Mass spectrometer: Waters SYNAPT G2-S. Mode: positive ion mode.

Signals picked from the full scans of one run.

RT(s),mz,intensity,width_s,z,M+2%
7,230.955,3.4e2,11,-,-
11,286.961,3.6e2,7,-,-
13,258.962,4.5e2,18,-,-
14,241.019,4.5e2,7,-,-
16,254.917,4.2e2,10,-,-
18,216.941,8.0e2,18,-,-
18,294.908,6.0e2,10,-,-
19,254.934,3.7e2,10,-,-
19,359.891,3.5e2,9,-,-
20,105.004,3.6e2,13,-,-
21,168.956,4.4e2,12,-,-
21,352.909,3.8e2,6,-,-
22,144.035,9.4e2,9,-,-
22,310.940,3.8e2,9,-,-
22,268.954,3.8e2,5,-,-
27,144.992,4.4e3,7,-,-
27,174.967,4.0e3,5,-,-
27,189.047,4.0e3,3,-,-
27,143.042,3.4e3,4,-,-
27,103.017,1.3e3,3,-,-
27,218.939,6.6e2,5,-,-
28,284.925,5.5e3,3,-,-
28,126.973,4.6e3,3,-,-
28,216.951,3.4e3,3,-,-
28,226.989,2.3e3,3,-,-
28,125.987,2.3e3,3,-,-
28,240.953,2.3e3,4,-,-
29,273.144,2.2e3,4,-,-
30,331.147,1.5e3,4,-,-
31,189.160,3.8e3,6,-,-
31,347.121,2.1e3,4,-,-
32,203.053,3.6e3,4,-,-
32,219.047,1.2e3,6,-,-
32,175.118,9.2e2,4,-,-
32,114.092,7.4e2,6,-,-
33,689.210,5.3e3,4,-,-
33,175.071,2.1e3,4,-,-
33,351.069,2.1e3,4,-,-
33,244.079,2.0e3,5,-,-
33,145.031,1.3e3,6,-,-
33,348.070,7.0e2,6,-,-
34,132.066,6.2e3,4,-,-
34,152.082,5.7e3,4,-,-
34,171.077,5.6e3,4,-,-
34,453.125,5.4e3,5,-,-
34,391.027,4.8e3,4,-,-
34,156.077,3.9e3,4,-,-
34,277.090,3.9e3,5,-,-
34,225.086,2.4e3,4,-,-
34,125.071,2.2e3,5,-,-
34,154.050,2.1e3,5,-,-
34,102.055,2.0e3,4,-,-
34,205.082,1.9e3,5,-,-
34,246.135,1.9e3,8,-,-
34,182.081,1.5e3,6,-,-
34,147.113,1.5e3,5,-,-
34,206.102,9.2e2,6,-,-
34,230.099,5.8e2,5,-,-
35,393.100,4.7e3,4,-,-
35,176.165,4.5e3,3,-,-
35,197.053,4.4e3,3,-,-
35,146.027,4.2e3,3,-,-
35,245.113,3.4e3,6,-,-
35,170.093,3.4e3,6,-,-
35,110.060,3.3e3,5,-,-
35,248.113,3.0e3,5,-,-
35,242.015,2.6e3,3,-,-
35,247.129,2.4e3,3,-,-
35,260.113,1.9e3,3,-,-
35,192.033,1.8e3,6,-,-
35,112.076,1.6e3,8,-,-
35,261.108,1.6e3,3,-,-
35,187.108,1.6e3,5,-,-
35,216.098,1.5e3,6,-,-
35,187.058,1.4e3,5,-,-
35,239.138,1.3e3,6,-,-
35,159.077,1.1e3,6,-,-
35,274.093,1.0e3,7,-,-
35,172.097,8.9e2,5,-,-
35,186.076,8.8e2,4,-,-
35,100.022,8.1e2,6,-,-
35,126.022,6.9e2,13,-,-
35,375.150,6.9e2,11,-,-
35,173.056,6.7e2,5,-,-
35,219.098,5.3e2,8,-,-
35,153.066,5.0e2,19,-,-
35,128.034,4.5e2,6,-,-
35,242.065,4.1e2,10,-,-
35,202.071,4.0e2,9,-,-
37,332.156,4.8e3,3,-,-
37,124.087,4.0e3,6,-,-
37,162.022,3.6e3,3,-,-
37,166.098,2.9e3,4,-,-
37,305.024,2.5e3,3,-,-
37,333.165,2.1e3,4,-,-
37,194.093,1.7e3,4,-,-
37,269.125,1.7e3,4,-,-
37,237.036,1.7e3,3,-,-
37,217.068,1.7e3,5,-,-
37,185.042,1.5e3,3,-,-
37,241.031,1.5e3,6,-,-
37,227.064,1.4e3,8,-,-
37,317.010,1.4e3,3,-,-
37,170.987,1.3e3,6,-,-
37,183.113,1.3e3,4,-,-
37,160.061,1.3e3,11,-,-
37,284.044,1.3e3,10,-,-
37,285.976,1.2e3,3,-,-
37,158.027,1.1e3,5,-,-
37,205.050,1.0e3,6,-,-
37,288.118,8.8e2,10,-,-
37,347.094,8.7e2,9,-,-
37,165.058,8.4e2,4,-,-
37,208.027,8.1e2,5,-,-
37,248.019,7.7e2,4,-,-
37,232.174,6.5e2,5,-,-
37,202.083,6.3e2,4,-,-
37,169.058,5.6e2,5,-,-
37,232.117,4.4e2,5,-,-
38,227.043,5.3e3,3,-,-
38,217.155,3.6e3,7,-,-
38,313.052,2.3e3,4,-,-
38,101.060,2.0e3,5,-,-
38,298.098,1.4e3,7,-,-
38,156.102,1.2e3,10,-,-
38,332.097,7.0e2,12,-,-
38,163.042,6.9e2,8,-,-
38,298.052,3.8e2,7,-,-
39,152.057,4.6e3,4,-,-
39,343.063,2.9e3,3,-,-
39,261.145,2.1e3,4,-,-
39,499.119,1.4e3,6,-,-
39,273.156,1.2e3,6,-,-
39,319.152,9.1e2,8,-,-
39,131.004,4.8e2,7,-,-
40,167.093,5.4e3,3,-,-
40,315.032,4.2e3,4,-,-
40,363.015,2.8e3,9,-,-
40,236.998,1.8e3,7,-,-
40,426.064,1.5e3,4,-,-
40,150.019,1.1e3,3,-,-
40,216.992,6.7e2,23,-,-
40,160.043,6.3e2,12,-,-
40,158.912,4.6e2,6,-,-
41,615.035,5.1e3,6,1,-
41,230.990,4.8e3,3,-,-
41,154.098,4.3e3,3,-,-
41,402.088,4.3e3,4,-,-
41,129.018,4.3e3,3,-,-
41,180.000,4.1e3,6,-,-
41,438.980,3.7e3,6,1,31
41,341.047,3.7e3,6,-,-
41,437.973,3.7e3,3,-,-
41,175.024,3.4e3,5,-,-
41,139.003,3.3e3,3,-,-
41,201.956,2.6e3,7,-,-
41,389.020,2.3e3,6,1,-
41,111.008,2.3e3,5,-,-
41,189.005,2.1e3,6,-,-
41,193.034,1.8e3,4,-,-
41,147.029,1.5e3,5,-,-
41,347.978,1.3e3,6,-,-
41,157.013,1.3e3,5,-,-
41,112.087,7.6e2,8,-,-
41,144.008,7.5e2,6,-,-
41,172.043,6.7e2,8,-,-
41,169.010,6.5e2,9,-,-
41,653.957,4.1e2,6,-,-
42,283.041,5.5e3,5,-,-
42,186.088,5.2e3,3,-,-
42,250.038,4.6e3,6,-,-
42,461.062,4.2e3,3,-,-
42,269.124,3.8e3,4,-,-
42,256.104,3.7e3,4,-,-
42,167.045,3.2e3,4,-,-
42,200.103,2.8e3,6,-,-
42,151.050,2.3e3,3,-,-
42,404.998,2.1e3,8,-,-
42,342.119,2.0e3,5,-,-
42,269.074,2.0e3,7,-,-
42,104.071,1.8e3,4,-,-
42,148.040,1.7e3,3,-,-
42,189.123,1.5e3,6,-,-
42,157.097,1.5e3,5,-,-
42,135.027,1.4e3,6,-,-
42,115.051,1.4e3,5,-,-
42,166.050,1.1e3,4,-,-
42,232.027,8.4e2,9,-,-
42,845.984,8.3e2,6,-,-
42,320.028,6.3e2,6,-,-
42,190.107,6.3e2,6,-,-
42,345.030,5.1e2,11,-,-
42,345.003,4.4e2,10,-,-
43,211.069,6.0e3,4,-,-
43,217.155,5.8e3,3,-,-
43,262.129,5.3e3,3,-,-
43,302.087,5.3e3,3,-,-
43,112.051,5.2e3,5,-,-
43,145.050,4.7e3,3,-,-
43,245.150,4.3e3,6,-,-
43,121.040,4.1e3,9,-,-
43,213.087,3.7e3,6,-,-
43,185.092,2.8e3,4,-,-
43,321.115,2.6e3,3,-,-
43,203.140,2.4e3,5,-,-
43,154.087,2.3e3,5,-,-
43,242.113,2.0e3,4,-,-
43,172.097,1.9e3,5,-,-
43,127.087,1.9e3,6,-,-
43,276.108,1.9e3,4,-,-
43,152.071,1.8e3,4,-,-
43,154.050,1.7e3,4,-,-
43,195.076,1.6e3,4,-,-
43,200.092,1.5e3,11,-,-
43,108.045,1.4e3,8,-,-
43,196.108,1.4e3,4,-,-
43,125.071,1.3e3,4,-,-
43,216.123,1.2e3,12,-,-
43,164.071,1.1e3,10,-,-
43,214.071,1.1e3,7,-,-
43,124.040,9.4e2,10,-,-
43,349.161,8.9e2,7,-,-
43,240.135,8.7e2,5,-,-
43,182.065,7.3e2,5,-,-
43,134.060,6.0e2,11,-,-
43,317.170,4.8e2,7,-,-
43,218.103,4.8e2,13,-,-
44,138.055,4.7e3,4,-,-
44,156.066,3.9e3,5,-,-
44,243.098,3.2e3,3,-,-
44,168.066,2.9e3,4,-,-
44,272.113,2.7e3,5,-,-
44,171.076,2.3e3,5,-,-
44,347.020,2.0e3,7,-,-
44,244.118,2.0e3,5,-,-
44,226.070,2.0e3,6,-,-
44,142.087,1.9e3,5,-,-
44,258.096,1.9e3,4,-,-
44,393.100,1.9e3,4,-,-
44,248.113,1.9e3,5,-,-
44,413.105,1.7e3,5,-,-
44,253.080,1.5e3,4,-,-
44,238.072,1.4e3,11,-,-
44,186.113,1.3e3,6,-,-
44,137.060,1.1e3,4,-,-
44,319.161,1.0e3,5,-,-
44,328.016,9.5e2,4,-,-
44,203.103,9.3e2,4,-,-
44,226.119,9.2e2,8,-,-
44,429.080,8.7e2,4,-,-
44,241.081,8.0e2,16,-,-
44,315.156,7.2e2,6,-,-
44,197.081,7.1e2,11,-,-
44,180.065,7.0e2,8,-,-
44,306.118,5.9e2,8,-,-
44,213.033,5.0e2,8,-,-
44,561.192,4.2e2,6,-,-
44,109.028,4.2e2,8,-,-
44,317.018,4.0e2,6,-,-
44,230.138,3.2e2,9,-,-
45,319.024,5.3e3,7,-,-
45,144.066,2.9e3,4,-,-
45,229.029,2.4e3,11,-,-
45,431.001,2.3e3,7,-,-
45,198.038,2.2e3,8,-,-
45,215.139,1.7e3,6,-,-
45,392.013,1.6e3,7,-,-
45,186.076,1.5e3,5,-,-
45,817.031,1.4e3,6,-,-
45,248.033,9.5e2,6,-,-
45,275.035,9.2e2,6,-,-
45,136.039,8.1e2,7,-,-
45,187.072,6.3e2,6,-,-
45,275.070,6.2e2,8,-,-
45,274.128,4.9e2,8,-,-
45,255.009,4.3e2,7,-,-
45,273.017,4.1e2,9,-,-
45,254.103,4.0e2,10,-,-
46,364.063,3.7e3,4,1,-
46,114.055,3.7e3,9,-,-
46,162.059,2.7e3,4,-,-
46,208.064,2.4e3,4,-,-
46,198.982,2.2e3,5,-,-
46,533.221,2.1e3,7,-,-
46,303.156,2.0e3,4,1,-
46,195.113,1.9e3,6,-,-
46,246.109,1.8e3,4,-,-
46,124.076,1.8e3,5,-,-
46,169.061,1.8e3,4,-,-
46,408.052,1.6e3,5,-,-
46,277.025,1.4e3,13,-,-
46,122.061,1.3e3,5,-,-
46,353.083,1.2e3,4,-,-
46,239.014,9.0e2,7,-,-
46,146.081,8.9e2,4,-,-
46,329.010,8.7e2,6,-,-
46,371.011,8.2e2,7,-,-
46,162.076,7.1e2,3,-,-
46,187.028,6.0e2,9,-,-
46,211.019,4.9e2,10,-,-
47,314.036,2.5e3,4,-,-
47,112.040,1.6e3,11,-,-
47,283.003,1.5e3,4,-,-
47,181.033,9.6e2,8,-,-
47,182.987,9.6e2,8,-,-
47,168.981,9.4e2,6,-,-
47,154.992,9.3e2,13,-,-
47,167.118,4.4e2,6,-,-
48,311.037,5.3e3,5,-,-
48,113.024,5.1e3,6,-,-
48,224.092,4.4e3,6,-,-
48,230.113,3.9e3,7,-,-
48,154.072,3.1e3,4,-,-
48,276.090,3.0e3,4,-,-
48,336.977,2.6e3,7,-,-
48,316.103,2.5e3,4,-,-
48,122.024,2.1e3,8,-,-
48,197.006,1.9e3,6,-,-
48,210.113,1.7e3,5,-,-
48,182.047,1.6e3,4,-,-
48,220.129,1.4e3,6,-,-
48,140.035,9.1e2,8,-,-
48,269.024,8.6e2,7,-,-
49,159.077,5.1e3,4,-,-
49,158.129,4.4e3,6,-,-
49,430.198,3.5e3,6,-,-
49,262.129,3.1e3,6,-,-
49,227.103,2.4e3,13,-,-
49,443.117,2.4e3,5,-,-
49,240.095,2.3e3,6,-,-
49,313.013,2.2e3,6,-,-
49,501.122,1.7e3,4,-,-
49,388.049,1.3e3,5,-,-
49,227.091,1.1e3,7,-,-
49,140.119,1.1e3,5,-,-
49,115.087,9.7e2,7,-,-
49,198.992,9.3e2,6,-,-
49,206.048,8.1e2,11,-,-
49,242.025,6.9e2,4,-,-
49,298.054,6.2e2,9,-,-
49,402.034,5.9e2,10,-,-
51,168.113,3.8e3,6,-,-
51,184.108,3.8e3,6,-,-
51,203.013,3.1e3,5,-,-
51,170.093,2.9e3,5,-,-
51,261.094,2.8e3,5,-,-
51,175.018,2.4e3,5,-,-
51,377.029,1.9e3,6,-,-
51,231.145,1.9e3,9,-,-
51,345.040,1.8e3,4,-,-
51,233.113,1.6e3,8,-,-
51,374.067,1.6e3,6,-,-
51,166.051,1.4e3,4,-,-
51,271.039,1.2e3,5,-,-
51,327.031,1.1e3,4,-,-
51,214.030,1.0e3,7,-,-
51,148.061,9.7e2,9,-,-
51,243.019,9.7e2,8,-,-
51,199.108,8.3e2,9,-,-
51,242.063,7.6e2,6,-,-
51,218.046,6.5e2,5,-,-
52,180.052,5.5e3,7,-,-
52,217.118,2.9e3,5,-,-
52,375.015,2.7e3,4,-,-
52,256.081,2.6e3,7,-,-
52,359.020,2.5e3,8,-,-
52,361.035,1.9e3,5,-,-
52,348.141,1.8e3,5,-,-
52,253.119,1.5e3,5,-,-
52,341.008,1.5e3,8,-,-
52,204.087,1.3e3,4,-,-
52,245.149,1.1e3,5,-,-
52,274.104,9.0e2,8,-,-
52,185.129,6.7e2,5,-,-
52,212.092,4.4e2,6,-,-
52,331.023,4.3e2,11,-,-
53,119.050,5.9e3,3,-,-
53,383.095,5.8e3,4,1,-
53,123.045,5.6e3,3,-,-
53,314.124,4.7e3,5,-,-
53,147.044,4.5e3,3,-,-
53,167.071,4.5e3,4,-,-
53,386.987,3.8e3,5,-,-
53,354.989,3.7e3,8,-,-
53,226.977,2.7e3,14,-,-
53,399.069,2.2e3,4,-,-
53,301.151,1.8e3,6,-,-
53,164.057,1.8e3,5,-,-
53,361.008,1.6e3,10,-,-
53,259.014,1.6e3,8,-,-
53,617.240,1.6e3,4,-,-
53,255.062,1.2e3,6,-,-
53,212.972,1.1e3,8,-,-
53,135.045,8.7e2,5,-,-
53,309.057,7.8e2,5,-,-
53,149.061,6.5e2,6,-,-
53,263.045,5.0e2,7,-,-
53,442.105,4.8e2,8,-,-
53,197.045,4.1e2,6,-,-
53,240.008,3.5e2,6,-,-
